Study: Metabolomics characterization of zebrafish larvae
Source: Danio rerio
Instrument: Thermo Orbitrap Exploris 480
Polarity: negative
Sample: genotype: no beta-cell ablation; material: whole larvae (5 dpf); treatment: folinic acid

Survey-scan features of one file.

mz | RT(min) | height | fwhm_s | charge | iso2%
101.024 | 9.16 | 1.6e5 | 42 | - | -
634.860 | 9.17 | 5.7e5 | 11 | 1 | -
437.908 | 9.17 | 3.8e5 | 13 | - | -
629.860 | 9.17 | 3.2e5 | 9 | 1 | 35
732.835 | 9.17 | 2.8e5 | 12 | - | -
828.814 | 9.17 | 2.6e5 | 11 | 1 | -
551.901 | 9.17 | 2.1e5 | 12 | - | -
650.875 | 9.17 | 2.1e5 | 9 | - | -
729.836 | 9.17 | 1.4e5 | 7 | - | -
615.845 | 9.17 | 1.4e5 | 12 | - | -
825.815 | 9.17 | 1.2e5 | 10 | - | -
538.880 | 9.17 | 1.0e5 | 12 | - | -
423.886 | 9.17 | 1.0e5 | 9 | - | -
318.914 | 9.17 | 9.0e4 | 12 | - | -
734.835 | 9.17 | 8.0e4 | 7 | - | -
532.887 | 9.17 | 8.0e4 | 11 | - | -
257.969 | 9.17 | 7.9e4 | 14 | - | -
713.821 | 9.17 | 7.3e4 | 12 | - | -
160.993 | 9.17 | 6.6e4 | 11 | - | -
217.066 | 9.17 | 6.6e4 | 23 | - | -
619.844 | 9.17 | 6.2e4 | 12 | - | -
617.844 | 9.17 | 6.0e4 | 11 | - | -
97.978 | 9.17 | 5.8e4 | 16 | - | -
842.829 | 9.18 | 3.7e5 | 9 | 1 | 63
727.837 | 9.18 | 1.6e5 | 5 | - | -
748.850 | 9.18 | 1.5e5 | 4 | - | -
630.902 | 9.18 | 1.5e5 | 11 | - | -
846.826 | 9.18 | 7.3e4 | 8 | - | -
606.862 | 9.18 | 7.1e4 | 12 | - | -
226.937 | 9.19 | 1.7e5 | 15 | - | -
93.021 | 9.19 | 1.5e5 | 10 | - | -
310.898 | 9.19 | 1.1e5 | 11 | - | -
112.999 | 9.19 | 6.5e4 | 14 | - | -
531.884 | 9.20 | 5.8e5 | 8 | - | -
237.953 | 9.20 | 5.6e5 | 13 | - | -
337.927 | 9.20 | 5.4e5 | 14 | - | -
454.918 | 9.20 | 4.6e5 | 9 | - | -
321.914 | 9.20 | 4.4e5 | 14 | - | -
356.940 | 9.20 | 3.6e5 | 12 | - | -
552.897 | 9.20 | 3.5e5 | 9 | - | -
520.867 | 9.20 | 3.4e5 | 12 | 1 | 40
419.891 | 9.20 | 3.1e5 | 12 | - | -
242.950 | 9.20 | 2.7e5 | 15 | - | -
633.862 | 9.20 | 2.7e5 | 8 | - | -
533.882 | 9.20 | 2.4e5 | 11 | - | -
339.924 | 9.20 | 2.3e5 | 12 | - | -
784.788 | 9.20 | 2.2e5 | 7 | - | -
649.878 | 9.20 | 2.1e5 | 8 | - | -
508.887 | 9.20 | 1.9e5 | 5 | - | -
424.889 | 9.20 | 1.8e5 | 12 | - | -
830.812 | 9.20 | 1.7e5 | 7 | - | -
312.933 | 9.20 | 1.6e5 | 9 | - | -
588.834 | 9.20 | 1.6e5 | 12 | - | -
241.948 | 9.20 | 1.4e5 | 11 | - | -
519.866 | 9.20 | 1.2e5 | 5 | - | -
636.857 | 9.20 | 1.1e5 | 10 | - | -
144.979 | 9.20 | 1.1e5 | 16 | - | -
323.912 | 9.20 | 1.1e5 | 9 | - | -
239.951 | 9.20 | 1.0e5 | 11 | - | -
421.889 | 9.20 | 1.0e5 | 8 | - | -
258.964 | 9.20 | 1.0e5 | 7 | - | -
121.016 | 9.20 | 1.0e5 | 11 | - | -
518.909 | 9.20 | 9.8e4 | 14 | - | -
428.857 | 9.20 | 9.2e4 | 20 | - | -
130.958 | 9.20 | 9.2e4 | 16 | - | -
135.043 | 9.20 | 8.5e4 | 16 | - | -
126.955 | 9.20 | 8.5e4 | 15 | - | -
827.814 | 9.20 | 8.4e4 | 7 | - | -
811.798 | 9.20 | 8.2e4 | 6 | - | -
88.237 | 9.20 | 7.0e4 | 4 | - | -
718.820 | 9.20 | 7.0e4 | 16 | - | -
127.958 | 9.20 | 6.4e4 | 16 | - | -
604.830 | 9.20 | 6.3e4 | 5 | - | -
536.859 | 9.20 | 5.6e4 | 7 | - | -
772.771 | 9.20 | 5.5e4 | 15 | - | -
120.032 | 9.21 | 3.1e5 | 11 | - | -
814.799 | 9.22 | 8.4e4 | 11 | - | -
96.020 | 9.22 | 5.5e4 | 10 | - | -
83.025 | 9.23 | 3.1e5 | 3 | - | -
98.025 | 9.23 | 1.6e5 | 7 | - | -
620.843 | 9.23 | 1.1e5 | 13 | - | -
549.902 | 9.25 | 6.1e5 | 12 | - | -
156.999 | 9.25 | 5.9e5 | 17 | - | -
310.934 | 9.25 | 5.6e5 | 14 | - | -
730.837 | 9.25 | 4.2e5 | 12 | - | -
156.984 | 9.25 | 4.0e5 | 8 | - | -
506.888 | 9.25 | 3.3e5 | 10 | - | -
686.811 | 9.25 | 2.9e5 | 5 | 1 | 58
532.925 | 9.25 | 2.4e5 | 9 | - | -
336.933 | 9.25 | 1.9e5 | 12 | - | -
394.895 | 9.25 | 1.8e5 | 15 | - | -
452.901 | 9.25 | 1.7e5 | 10 | - | -
882.765 | 9.25 | 1.6e5 | 12 | - | -
786.786 | 9.25 | 1.2e5 | 12 | - | -
672.795 | 9.25 | 1.2e5 | 18 | - | -
884.761 | 9.25 | 1.2e5 | 3 | - | -
352.916 | 9.25 | 9.8e4 | 3 | - | -
604.865 | 9.25 | 9.3e4 | 14 | - | -
494.950 | 9.25 | 7.2e4 | 13 | - | -
490.857 | 9.25 | 5.6e4 | 2 | - | -
534.924 | 9.25 | 5.4e4 | 7 | - | -
674.794 | 9.27 | 6.5e4 | 6 | - | -
292.924 | 9.28 | 9.7e4 | 11 | - | -
87.009 | 9.28 | 8.2e4 | 7 | - | -
156.975 | 9.28 | 6.9e4 | 5 | - | -
296.919 | 9.30 | 1.3e5 | 10 | - | -
119.035 | 9.31 | 3.4e5 | 13 | - | -
114.980 | 9.32 | 1.0e5 | 12 | - | -
392.880 | 9.32 | 6.8e4 | 5 | - | -
158.970 | 9.34 | 1.0e5 | 10 | - | -
294.903 | 9.34 | 8.0e4 | 8 | - | -
124.002 | 9.35 | 2.5e5 | 11 | - | -
201.017 | 9.36 | 3.6e5 | 16 | - | -
252.039 | 9.36 | 7.3e4 | 10 | - | -
78.959 | 9.36 | 5.3e4 | 23 | - | -
154.062 | 9.37 | 4.9e5 | 11 | 1 | -
187.002 | 9.37 | 1.0e5 | 15 | - | -
96.970 | 9.38 | 4.4e5 | 13 | - | -
434.948 | 9.38 | 3.7e5 | 8 | - | -
420.932 | 9.38 | 2.1e5 | 5 | - | -
106.041 | 9.39 | 1.5e5 | 6 | - | -
392.938 | 9.39 | 9.9e4 | 6 | - | -
308.940 | 9.39 | 8.3e4 | 7 | - | -
406.917 | 9.39 | 6.7e4 | 6 | - | -
378.922 | 9.39 | 6.4e4 | 4 | - | -
129.056 | 9.39 | 6.0e4 | 79 | - | -
92.025 | 9.39 | 6.0e4 | 9 | - | -
109.986 | 9.41 | 4.0e5 | 3 | - | -
322.955 | 9.41 | 3.7e5 | 6 | 1 | 15
294.961 | 9.41 | 1.1e5 | 5 | - | -
113.036 | 9.41 | 6.5e4 | 8 | - | -
319.956 | 9.41 | 6.4e4 | 5 | - | -
86.025 | 9.41 | 6.3e4 | 15 | - | -
474.941 | 9.41 | 5.5e4 | 3 | - | -
112.986 | 9.42 | 4.7e5 | 3 | - | -
224.978 | 9.42 | 2.9e5 | 10 | 1 | -
516.951 | 9.42 | 1.4e5 | 4 | - | -
376.964 | 9.42 | 1.1e5 | 5 | - | -
502.936 | 9.42 | 8.9e4 | 4 | - | -
362.948 | 9.42 | 7.6e4 | 3 | - | -
280.945 | 9.42 | 5.8e4 | 4 | - | -
418.974 | 9.43 | 5.4e5 | 7 | 1 | 16
404.958 | 9.43 | 2.7e5 | 5 | - | -
486.962 | 9.43 | 1.7e5 | 7 | 1 | 13
141.008 | 9.43 | 1.1e5 | 7 | - | -
236.065 | 9.43 | 8.7e4 | 14 | - | -
390.943 | 9.43 | 8.0e4 | 7 | - | -
196.983 | 9.43 | 5.7e4 | 5 | - | -
472.946 | 9.43 | 5.6e4 | 11 | - | -
278.987 | 9.44 | 1.7e5 | 14 | - | -
568.964 | 9.44 | 1.3e5 | 6 | - | -
598.954 | 9.44 | 6.6e4 | 6 | - | -
500.977 | 9.45 | 2.9e5 | 7 | 1 | 18
582.980 | 9.45 | 2.0e5 | 7 | - | -
292.966 | 9.45 | 1.6e5 | 13 | - | -
458.967 | 9.45 | 8.2e4 | 7 | - | -
298.932 | 9.45 | 5.7e4 | 16 | - | -
129.006 | 9.46 | 7.2e4 | 9 | - | -
84.991 | 9.46 | 7.2e4 | 18 | - | -
374.969 | 9.47 | 1.7e5 | 11 | - | -
276.992 | 9.48 | 5.1e5 | 9 | - | -
263.013 | 9.48 | 3.7e5 | 9 | - | -
345.016 | 9.48 | 3.3e5 | 7 | 1 | -
178.973 | 9.48 | 2.4e5 | 17 | - | -
75.009 | 9.48 | 1.9e5 | 5 | - | -
427.019 | 9.48 | 1.8e5 | 7 | - | -
331.000 | 9.48 | 1.7e5 | 7 | - | -
98.025 | 9.48 | 1.5e5 | 3 | - | -
508.964 | 9.48 | 8.6e4 | 7 | - | -
292.002 | 9.48 | 8.0e4 | 7 | - | -
428.977 | 9.48 | 7.6e4 | 10 | - | -
307.985 | 9.48 | 7.6e4 | 10 | - | -
524.996 | 9.48 | 7.0e4 | 5 | - | -
576.952 | 9.48 | 6.9e4 | 4 | - | -
380.935 | 9.48 | 5.9e4 | 9 | - | -
470.987 | 9.50 | 5.8e5 | 7 | 1 | 8
537.017 | 9.50 | 5.7e5 | 5 | 1 | -
185.043 | 9.50 | 5.6e5 | 14 | - | -
358.995 | 9.50 | 5.3e5 | 9 | 1 | 44
633.035 | 9.50 | 4.0e5 | 5 | 1 | -
552.991 | 9.50 | 4.0e5 | 6 | 1 | 14
181.009 | 9.50 | 3.8e5 | 12 | - | -
649.009 | 9.50 | 3.3e5 | 5 | 1 | -
288.008 | 9.50 | 3.2e5 | 6 | - | -
619.019 | 9.50 | 3.0e5 | 5 | - | -
440.998 | 9.50 | 2.7e5 | 7 | 1 | 62
634.993 | 9.50 | 2.3e5 | 7 | 1 | -
715.039 | 9.50 | 1.9e5 | 4 | - | -
370.011 | 9.50 | 1.8e5 | 5 | - | -
523.001 | 9.50 | 1.6e5 | 5 | - | -
282.958 | 9.50 | 1.4e5 | 8 | - | -
456.972 | 9.50 | 1.4e5 | 10 | - | -
731.012 | 9.50 | 1.4e5 | 5 | - | -
267.046 | 9.50 | 1.4e5 | 12 | - | -
664.984 | 9.50 | 1.4e5 | 5 | - | -
590.966 | 9.50 | 1.3e5 | 3 | - | -
349.049 | 9.50 | 1.3e5 | 9 | - | -
303.982 | 9.50 | 1.3e5 | 10 | - | -
410.987 | 9.50 | 1.3e5 | 3 | - | -
273.992 | 9.50 | 1.2e5 | 5 | - | -
364.961 | 9.50 | 1.2e5 | 7 | - | -
701.022 | 9.50 | 1.1e5 | 5 | - | -
509.022 | 9.50 | 1.1e5 | 5 | - | -
716.997 | 9.50 | 1.0e5 | 7 | - | -
538.975 | 9.50 | 1.0e5 | 8 | - | -
248.997 | 9.50 | 1.0e5 | 11 | - | -
346.974 | 9.50 | 1.0e5 | 13 | - | -
495.006 | 9.50 | 9.4e4 | 3 | - | -
385.985 | 9.50 | 9.3e4 | 9 | - | -
431.052 | 9.50 | 8.9e4 | 9 | - | -
492.990 | 9.50 | 8.4e4 | 5 | - | -
658.955 | 9.50 | 8.4e4 | 4 | - | -
452.014 | 9.50 | 8.0e4 | 4 | - | -
574.993 | 9.50 | 7.8e4 | 5 | - | -
605.004 | 9.50 | 7.6e4 | 7 | - | -
620.977 | 9.50 | 7.6e4 | 7 | - | -
813.014 | 9.50 | 7.0e4 | 5 | - | -
426.982 | 9.50 | 6.7e4 | 6 | - | -
426.962 | 9.50 | 6.5e4 | 5 | - | -
268.942 | 9.50 | 6.5e4 | 10 | - | -
656.996 | 9.50 | 6.5e4 | 4 | - | -
264.971 | 9.50 | 6.1e4 | 7 | - | -
783.025 | 9.50 | 6.0e4 | 4 | - | -
672.970 | 9.50 | 6.0e4 | 8 | - | -
606.941 | 9.50 | 5.7e4 | 5 | - | -
114.020 | 9.50 | 5.7e4 | 200 | - | -
687.007 | 9.50 | 5.6e4 | 6 | - | -
381.009 | 9.50 | 5.4e4 | 8 | - | -
206.005 | 9.51 | 4.7e5 | 9 | 1 | -
99.006 | 9.51 | 4.5e5 | 10 | - | -
119.035 | 9.51 | 4.0e5 | 13 | - | -
106.986 | 9.51 | 3.4e5 | 10 | - | -
265.075 | 9.51 | 1.5e5 | 11 | - | -
260.976 | 9.51 | 1.2e5 | 13 | - | -
110.981 | 9.51 | 1.1e5 | 8 | - | -
413.003 | 9.51 | 8.4e4 | 7 | - | -
168.028 | 9.51 | 6.3e4 | 13 | - | -
191.989 | 9.51 | 5.9e4 | 8 | - | -
194.989 | 9.52 | 2.6e5 | 11 | - | -
113.981 | 9.52 | 2.2e5 | 10 | - | -
210.000 | 9.52 | 1.4e5 | 8 | - | -
166.994 | 9.52 | 8.7e4 | 14 | - | -
308.979 | 9.52 | 7.1e4 | 12 | - | -
262.976 | 9.53 | 6.8e4 | 11 | - | -
299.006 | 9.54 | 7.3e4 | 20 | - | -
344.979 | 9.56 | 8.9e4 | 8 | - | -
84.009 | 9.56 | 5.8e4 | 8 | - | -
146.035 | 9.59 | 5.9e4 | 5 | - | -
221.031 | 9.60 | 2.0e5 | 5 | - | -
119.017 | 9.60 | 6.4e4 | 16 | - | -
99.006 | 9.61 | 3.9e5 | 6 | - | -
171.027 | 9.61 | 2.6e5 | 7 | 1 | -
165.023 | 9.61 | 7.5e4 | 4 | - | -
222.050 | 9.61 | 5.5e4 | 4 | - | -
164.957 | 9.61 | 5.4e4 | 19 | - | -
121.030 | 9.63 | 2.8e5 | 31 | - | -
134.047 | 9.63 | 1.2e5 | 8 | - | -
96.970 | 9.71 | 4.9e5 | 11 | - | -
194.947 | 9.71 | 5.4e4 | 36 | - | -
106.041 | 9.72 | 1.3e5 | 18 | - | -
109.041 | 9.72 | 6.6e4 | 14 | - | -
89.024 | 9.73 | 1.0e5 | 20 | - | -
120.032 | 9.74 | 1.9e5 | 11 | - | -
103.015 | 9.74 | 1.8e5 | 26 | - | -
156.998 | 9.76 | 5.8e4 | 8 | - | -
96.970 | 9.77 | 5.9e5 | 10 | - | -
83.025 | 9.77 | 3.0e5 | 5 | - | -
98.025 | 9.77 | 1.3e5 | 4 | - | -
97.041 | 9.77 | 8.9e4 | 22 | - | -
119.035 | 9.78 | 2.9e5 | 11 | - | -
75.009 | 9.78 | 1.2e5 | 7 | - | -
127.001 | 9.79 | 5.8e5 | 23 | - | -
88.004 | 9.83 | 1.1e5 | 4 | - | -
116.929 | 9.86 | 1.3e5 | 11 | - | -
75.009 | 9.87 | 1.1e5 | 4 | - | -
83.025 | 9.88 | 1.9e5 | 7 | - | -
88.004 | 9.90 | 9.8e4 | 4 | - | -
121.030 | 9.91 | 2.6e5 | 8 | - | -
112.986 | 9.92 | 2.1e5 | 11 | - | -
120.032 | 9.93 | 2.0e5 | 11 | - | -
93.021 | 9.93 | 1.3e5 | 21 | - | -
83.025 | 9.98 | 2.1e5 | 6 | - | -
116.929 | 10.01 | 1.5e5 | 11 | - | -
147.959 | 10.02 | 1.1e5 | 214 | - | -
202.091 | 10.02 | 6.1e4 | 23 | - | -
94.981 | 10.05 | 1.1e5 | 29 | - | -
112.986 | 10.06 | 2.1e5 | 4 | 1 | -
121.030 | 10.07 | 2.2e5 | 3 | 1 | -
124.002 | 10.08 | 3.0e5 | 11 | - | -
96.970 | 10.10 | 5.8e5 | 18 | - | -
119.035 | 10.10 | 3.5e5 | 17 | - | -
121.030 | 10.10 | 2.8e5 | 15 | - | -
120.032 | 10.10 | 2.4e5 | 9 | - | -
83.025 | 10.10 | 2.3e5 | 8 | - | -
88.004 | 10.10 | 1.2e5 | 11 | - | -
98.025 | 10.12 | 1.0e5 | 6 | - | -
75.009 | 10.14 | 1.4e5 | 17 | - | -
112.986 | 10.15 | 1.8e5 | 6 | - | -
120.032 | 10.19 | 2.2e5 | 9 | - | -
98.025 | 10.19 | 1.5e5 | 4 | - | -
112.015 | 10.19 | 5.5e4 | 76 | - | -
202.066 | 10.19 | 5.4e4 | 39 | - | -
96.970 | 10.22 | 4.6e5 | 4 | - | -
124.002 | 10.22 | 2.5e5 | 11 | - | -
116.929 | 10.22 | 2.3e5 | 15 | - | -
83.025 | 10.24 | 2.1e5 | 4 | - | -
112.986 | 10.24 | 2.0e5 | 5 | 1 | -
98.025 | 10.24 | 9.3e4 | 7 | - | -
85.004 | 10.25 | 5.0e5 | 5 | - | -
96.970 | 10.29 | 4.7e5 | 9 | - | -
120.032 | 10.33 | 1.6e5 | 4 | - | -
85.004 | 10.34 | 5.3e5 | 5 | - | -
75.009 | 10.34 | 1.5e5 | 11 | - | -
112.986 | 10.35 | 2.2e5 | 16 | - | -
103.015 | 10.35 | 1.6e5 | 16 | - | -
98.025 | 10.35 | 1.5e5 | 10 | - | -
88.004 | 10.35 | 1.1e5 | 21 | - | -
202.091 | 10.35 | 5.5e4 | 28 | - | -
116.929 | 10.36 | 2.5e5 | 8 | - | -
75.009 | 10.44 | 1.2e5 | 12 | - | -
121.030 | 10.49 | 2.4e5 | 4 | - | -
121.030 | 10.58 | 2.5e5 | 3 | - | -
98.025 | 10.58 | 1.2e5 | 5 | - | -
112.986 | 10.60 | 4.7e5 | 4 | - | -
94.981 | 10.60 | 4.6e5 | 2 | - | -
119.017 | 10.60 | 1.4e5 | 36 | - | -
99.006 | 10.60 | 1.2e5 | 101 | - | -
156.001 | 10.60 | 1.1e5 | 71 | - | -
129.019 | 10.60 | 5.7e4 | 40 | - | -
194.989 | 10.60 | 5.4e4 | 90 | - | -
127.001 | 10.62 | 5.9e5 | 42 | - | -
133.014 | 10.62 | 5.3e5 | 34 | - | -
124.002 | 10.62 | 3.6e5 | 4 | - | -
265.075 | 10.62 | 1.9e5 | 49 | - | -
131.083 | 10.62 | 1.1e5 | 20 | - | -
235.116 | 10.62 | 1.0e5 | 13 | - | -
78.959 | 10.62 | 8.3e4 | 48 | - | -
74.025 | 10.63 | 8.4e4 | 132 | - | -
94.981 | 10.64 | 3.2e5 | 6 | - | -
152.109 | 10.64 | 2.0e5 | 12 | - | -
101.024 | 10.65 | 1.7e5 | 15 | - | -
204.059 | 10.65 | 1.2e5 | 27 | - | -
88.004 | 10.65 | 1.1e5 | 14 | - | -
120.032 | 10.66 | 2.3e5 | 22 | - | -
270.003 | 10.66 | 1.5e5 | 24 | - | -
174.947 | 10.66 | 1.4e5 | 48 | - | -
227.101 | 10.66 | 1.0e5 | 12 | - | -
252.988 | 10.66 | 8.1e4 | 24 | - | -
137.028 | 10.68 | 1.6e5 | 35 | - | -
174.954 | 10.68 | 9.9e4 | 59 | - | -
165.040 | 10.68 | 6.6e4 | 31 | - | -
179.038 | 10.69 | 3.3e5 | 49 | - | -
112.052 | 10.69 | 1.5e5 | 166 | - | -
112.986 | 10.70 | 3.9e5 | 10 | - | -
191.020 | 10.72 | 3.3e5 | 45 | - | -
147.030 | 10.72 | 1.1e5 | 24 | - | -
179.056 | 10.72 | 1.1e5 | 29 | - | -
218.964 | 10.72 | 7.3e4 | 58 | - | -
151.040 | 10.72 | 6.6e4 | 147 | - | -
221.031 | 10.72 | 6.4e4 | 31 | - | -
271.999 | 10.72 | 6.1e4 | 22 | - | -
196.994 | 10.73 | 3.5e5 | 45 | - | -
121.029 | 10.73 | 3.4e5 | 8 | - | -
99.009 | 10.73 | 6.5e4 | 57 | - | -
85.004 | 10.75 | 5.6e5 | 5 | - | -
102.020 | 10.75 | 1.0e5 | 92 | - | -
202.066 | 10.75 | 5.4e4 | 20 | - | -
187.120 | 10.77 | 1.4e5 | 12 | - | -
505.988 | 10.77 | 9.5e4 | 42 | - | -
183.113 | 10.78 | 2.2e5 | 13 | - | -
227.005 | 10.78 | 1.3e5 | 53 | - | -
255.108 | 10.78 | 7.8e4 | 13 | - | -
165.023 | 10.78 | 5.4e4 | 42 | - | -
166.984 | 10.79 | 2.1e5 | 73 | - | -
87.009 | 10.79 | 1.0e5 | 78 | - | -
94.981 | 10.80 | 2.3e5 | 13 | - | -
196.054 | 10.80 | 6.7e4 | 42 | - | -
232.979 | 10.82 | 2.6e5 | 73 | - | -
85.004 | 10.83 | 5.9e5 | 6 | - | -
243.062 | 10.83 | 1.0e5 | 59 | - | -
120.032 | 10.85 | 2.6e5 | 12 | - | -
140.986 | 10.85 | 2.5e5 | 98 | - | -
117.046 | 10.85 | 1.4e5 | 70 | - | -
103.043 | 10.85 | 5.5e4 | 8 | - | -
105.019 | 10.86 | 1.1e5 | 27 | - | -
112.986 | 10.88 | 3.7e5 | 9 | - | -
232.925 | 10.90 | 1.7e5 | 60 | - | -
173.958 | 10.91 | 1.3e5 | 72 | - | -
154.947 | 10.92 | 1.3e5 | 70 | - | -
121.029 | 10.94 | 3.8e5 | 13 | - | -
121.030 | 10.98 | 3.6e5 | 8 | - | -
94.981 | 10.98 | 2.3e5 | 26 | - | -
97.041 | 10.99 | 8.8e4 | 26 | - | -
85.004 | 11.02 | 5.4e5 | 14 | - | -
185.028 | 11.05 | 4.3e5 | 87 | - | -
182.032 | 11.05 | 6.9e4 | 50 | - | -
202.091 | 11.07 | 5.5e4 | 11 | - | -
112.986 | 11.09 | 3.9e5 | 13 | - | -
237.952 | 11.10 | 7.6e4 | 78 | - | -
250.982 | 11.10 | 7.5e4 | 46 | - | -
